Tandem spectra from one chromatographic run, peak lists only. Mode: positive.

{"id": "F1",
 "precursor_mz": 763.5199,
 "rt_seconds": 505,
 "mz_values": [101.037,102.036,102.097,158.944,194.981,495.259,496.267,551.322,607.389,608.389,663.456,761.530],
 "intensity_values": [999,38,99,36,49,103,66,98,162,32,108,35]}

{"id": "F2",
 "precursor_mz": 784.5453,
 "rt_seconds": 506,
 "mz_values": [105.037,122.066,123.072,124.057,125.058,439.196,495.263,496.266,551.327,552.329,607.390,608.395,663.454,664.460],
 "intensity_values": [752,865,53,999,75,72,565,162,755,234,710,310,449,221]}

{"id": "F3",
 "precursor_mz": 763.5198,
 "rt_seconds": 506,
 "mz_values": [98.037,100.080,101.037,102.040,102.094,194.980,198.955,495.265,551.324,552.323,607.393,608.400,663.465,760.512],
 "intensity_values": [43,43,999,112,86,118,55,129,176,58,120,70,57,44]}

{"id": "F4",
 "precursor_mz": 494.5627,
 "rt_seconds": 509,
 "mz_values": [158.937,242.270,270.300,271.301,318.779,363.781,381.792,494.562],
 "intensity_values": [15,26,35,27,29,25,15,999]}

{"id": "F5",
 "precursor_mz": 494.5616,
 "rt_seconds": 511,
 "mz_values": [270.302,271.302,318.787,437.188,494.562],
 "intensity_values": [34,26,21,29,999]}

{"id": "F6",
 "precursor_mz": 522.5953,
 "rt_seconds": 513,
 "mz_values": [90.940,158.937,193.065,270.302,271.304,296.315,298.332,520.268,520.574,522.594],
 "intensity_values": [15,8,9,29,11,13,24,10,24,999]}

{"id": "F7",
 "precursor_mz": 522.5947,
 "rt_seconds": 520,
 "mz_values": [158.935,197.057,270.304,271.301,298.334,455.216,519.251,520.576,522.595],
 "intensity_values": [11,8,20,12,30,13,10,37,999]}

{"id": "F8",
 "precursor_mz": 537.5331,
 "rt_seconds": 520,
 "mz_values": [90.941,226.932,256.248,281.281,282.265,283.268,284.281,299.293,300.295,311.283,537.532],
 "intensity_values": [44,28,76,142,999,243,44,170,48,25,27]}

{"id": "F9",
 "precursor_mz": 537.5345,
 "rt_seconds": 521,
 "mz_values": [90.941,158.938,226.934,256.250,281.281,282.265,283.268,299.292,300.297,311.281],
 "intensity_values": [49,29,21,46,93,999,149,135,24,37]}

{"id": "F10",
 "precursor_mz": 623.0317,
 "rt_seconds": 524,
 "mz_values": [289.932,331.941,353.945,393.963,395.963,413.970,415.967,455.987,475.991,477.986,540.003,541.014,558.016,623.032],
 "intensity_values": [102,116,75,245,87,96,147,151,150,319,999,99,266,867]}

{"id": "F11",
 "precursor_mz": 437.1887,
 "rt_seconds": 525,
 "mz_values": [90.940,181.061,184.865,437.189],
 "intensity_values": [75,76,53,999]}

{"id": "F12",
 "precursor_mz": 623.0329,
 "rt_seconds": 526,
 "mz_values": [289.929,290.915,331.943,351.949,393.963,413.969,415.965,455.984,457.975,475.989,477.983,540.004,558.016,623.033],
 "intensity_values": [95,64,169,140,170,148,100,207,55,206,266,999,330,840]}

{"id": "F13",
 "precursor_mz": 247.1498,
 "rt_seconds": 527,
 "mz_values": [83.024,107.028,124.057,125.060,148.060,165.088,189.090],
 "intensity_values": [47,57,999,50,242,103,32]}

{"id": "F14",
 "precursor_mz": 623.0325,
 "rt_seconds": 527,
 "mz_values": [289.927,331.942,351.947,352.936,393.962,395.959,413.971,415.964,455.983,475.987,477.985,540.004,558.015,623.033],
 "intensity_values": [89,177,121,97,257,82,260,224,177,217,527,999,335,913]}

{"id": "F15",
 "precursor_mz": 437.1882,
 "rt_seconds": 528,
 "mz_values": [90.942,132.958,162.971,181.061,267.097,435.203,437.187],
 "intensity_values": [80,87,111,60,54,102,999]}

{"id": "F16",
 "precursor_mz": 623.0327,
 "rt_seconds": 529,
 "mz_values": [289.928,331.945,351.951,393.961,413.973,415.961,455.983,475.989,477.986,478.993,540.004,541.003,558.015,623.032],
 "intensity_values": [74,108,107,210,128,154,208,193,393,68,999,131,310,964]}

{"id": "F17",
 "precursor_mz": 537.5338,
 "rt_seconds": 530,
 "mz_values": [90.942,122.066,158.939,162.973,226.934,256.246,281.280,282.265,283.265,284.283,295.138,299.293,300.296,311.284],
 "intensity_values": [59,34,154,29,66,98,69,999,152,45,30,205,47,39]}

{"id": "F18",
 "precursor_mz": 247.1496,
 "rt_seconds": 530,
 "mz_values": [83.024,107.028,124.057,125.060,148.060,165.087],
 "intensity_values": [29,76,999,44,258,110]}

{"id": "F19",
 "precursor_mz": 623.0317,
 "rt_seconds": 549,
 "mz_values": [289.928,291.924,331.941,393.964,413.970,415.967,455.980,457.983,475.987,477.983,540.004,541.005,558.016,623.031],
 "intensity_values": [87,72,147,206,168,137,189,71,301,400,999,97,381,942]}

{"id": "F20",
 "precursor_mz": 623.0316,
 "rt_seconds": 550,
 "mz_values": [289.930,331.941,351.951,393.963,413.970,415.965,455.982,457.979,475.993,477.984,540.004,541.010,558.015,623.031],
 "intensity_values": [79,99,104,238,161,167,188,108,243,415,999,93,356,855]}

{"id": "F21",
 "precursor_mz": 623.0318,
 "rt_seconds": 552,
 "mz_values": [289.927,331.942,351.947,393.962,413.968,415.965,455.982,457.974,475.989,477.985,540.004,541.007,558.013,623.032],
 "intensity_values": [82,128,64,222,123,177,207,69,212,405,999,125,385,890]}

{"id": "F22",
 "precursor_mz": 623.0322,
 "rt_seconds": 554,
 "mz_values": [158.940,226.932,331.944,351.950,393.962,413.969,415.965,455.982,475.989,477.986,540.003,541.001,558.014,623.032],
 "intensity_values": [59,71,117,64,242,180,188,203,211,388,982,102,317,999]}

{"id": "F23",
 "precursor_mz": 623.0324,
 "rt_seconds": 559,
 "mz_values": [125.961,331.944,351.949,393.963,413.970,415.966,455.982,457.979,475.989,477.985,540.004,541.007,558.014,623.032],
 "intensity_values": [61,131,80,239,154,127,185,69,228,395,999,78,295,818]}

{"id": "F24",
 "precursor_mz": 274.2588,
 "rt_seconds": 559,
 "mz_values": [88.038,102.059,106.053,148.059,254.224,256.249,274.260],
 "intensity_values": [80,64,151,90,61,234,999]}

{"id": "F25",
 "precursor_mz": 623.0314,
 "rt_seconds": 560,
 "mz_values": [289.927,331.943,351.950,373.955,393.963,413.969,415.966,455.982,475.988,477.985,540.004,541.006,558.015,623.031],
 "intensity_values": [72,128,94,59,231,160,119,203,224,371,999,72,326,774]}

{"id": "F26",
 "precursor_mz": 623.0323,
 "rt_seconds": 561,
 "mz_values": [289.929,331.943,351.951,393.963,413.970,415.965,455.983,457.979,475.990,477.986,540.004,541.006,558.015,623.032],
 "intensity_values": [71,113,80,241,171,144,171,76,244,460,999,70,334,896]}

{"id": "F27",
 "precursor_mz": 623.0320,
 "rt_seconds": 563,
 "mz_values": [289.929,331.942,351.950,393.963,413.970,415.966,455.983,457.979,475.990,477.984,540.004,541.008,558.016,623.032],
 "intensity_values": [73,138,111,257,141,123,216,78,232,380,999,80,323,691]}

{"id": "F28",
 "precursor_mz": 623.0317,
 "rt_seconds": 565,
 "mz_values": [289.928,331.943,351.949,393.964,413.971,415.965,455.982,457.978,475.990,477.985,540.004,541.006,558.015,623.031],
 "intensity_values": [78,136,94,256,148,134,198,53,237,378,999,83,346,902]}

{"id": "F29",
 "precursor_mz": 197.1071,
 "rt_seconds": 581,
 "mz_values": [70.027,72.042,72.899,98.025,114.917,124.082,132.930,141.111,142.926,150.943,154.048,155.948,169.109,197.106],
 "intensity_values": [345,233,192,379,148,395,786,192,252,720,999,187,222,415]}

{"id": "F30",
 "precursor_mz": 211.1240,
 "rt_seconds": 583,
 "mz_values": [70.027,86.060,98.026,111.996,114.060,122.995,127.057,130.972,134.995,138.100,154.048,155.128,183.127,211.124],
 "intensity_values": [429,187,733,148,398,146,169,138,186,868,999,304,202,880]}

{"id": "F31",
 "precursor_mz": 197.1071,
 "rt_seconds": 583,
 "mz_values": [70.026,72.043,72.898,98.026,124.082,132.929,141.110,142.927,150.942,153.040,154.047,155.948,169.110,197.107],
 "intensity_values": [210,119,175,301,431,599,176,143,377,194,999,155,212,211]}

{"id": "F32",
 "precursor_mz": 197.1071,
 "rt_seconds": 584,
 "mz_values": [70.026,72.042,72.898,98.026,111.954,124.082,132.929,141.111,142.927,150.944,153.040,154.047,169.109,197.107],
 "intensity_values": [311,125,96,296,101,388,388,165,156,357,187,999,224,350]}

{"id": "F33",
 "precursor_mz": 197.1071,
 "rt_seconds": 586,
 "mz_values": [70.026,70.918,72.043,72.899,98.026,124.082,124.988,132.930,142.925,150.943,153.039,154.048,169.109,197.107],
 "intensity_values": [398,144,187,242,654,501,148,785,218,450,297,999,308,505]}

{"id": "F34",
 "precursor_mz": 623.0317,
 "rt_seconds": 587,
 "mz_values": [289.929,331.943,351.950,393.963,413.970,415.965,455.981,457.977,475.989,477.985,540.004,541.006,558.015,623.031],
 "intensity_values": [72,131,84,242,147,137,202,61,239,371,999,88,315,817]}

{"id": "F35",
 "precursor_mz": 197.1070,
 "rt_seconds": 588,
 "mz_values": [70.026,72.898,98.026,100.042,124.083,124.989,132.929,141.111,142.927,150.942,153.041,154.048,169.109,197.107],
 "intensity_values": [284,84,429,92,387,123,415,167,84,368,147,999,245,332]}

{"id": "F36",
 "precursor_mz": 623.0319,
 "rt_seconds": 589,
 "mz_values": [289.928,331.943,351.950,393.962,413.971,415.965,455.982,457.978,475.988,477.985,540.003,541.006,558.014,623.031],
 "intensity_values": [76,139,101,234,159,151,205,69,240,382,999,93,340,891]}

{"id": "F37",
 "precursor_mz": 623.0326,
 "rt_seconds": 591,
 "mz_values": [289.930,331.943,351.950,393.963,413.970,415.967,455.982,457.979,475.990,477.985,540.004,541.005,558.015,623.031],
 "intensity_values": [80,128,76,243,159,158,210,65,230,405,999,98,339,820]}

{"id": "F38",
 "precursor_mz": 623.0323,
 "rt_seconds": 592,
 "mz_values": [289.930,331.943,351.950,393.962,413.970,415.965,455.982,457.977,475.989,477.985,540.004,541.006,558.015,623.032],
 "intensity_values": [73,136,104,238,146,151,201,67,238,383,999,93,341,858]}

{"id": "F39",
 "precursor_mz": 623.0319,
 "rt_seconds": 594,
 "mz_values": [289.928,331.943,351.950,393.963,413.970,415.966,455.982,457.977,475.989,477.985,540.004,541.007,558.015,623.032],
 "intensity_values": [71,135,89,228,150,149,192,72,268,398,999,80,366,864]}

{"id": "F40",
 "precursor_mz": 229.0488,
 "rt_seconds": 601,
 "mz_values": [104.981,106.976,116.982,118.979,122.993,124.990,134.995,136.991,143.000,153.006,155.004,161.014,173.015,209.040],
 "intensity_values": [176,227,341,131,414,999,796,319,124,142,366,256,161,412]}

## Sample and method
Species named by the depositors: Skin microbe isolates
Acquired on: impact HD
Extract: SPE HLB, 100% MeOH elution
Setting: human skin isolate
Medium: TSB
Material: culture extract of skin isolate
Dataset: Human Skin Microbiome Isolates
Repository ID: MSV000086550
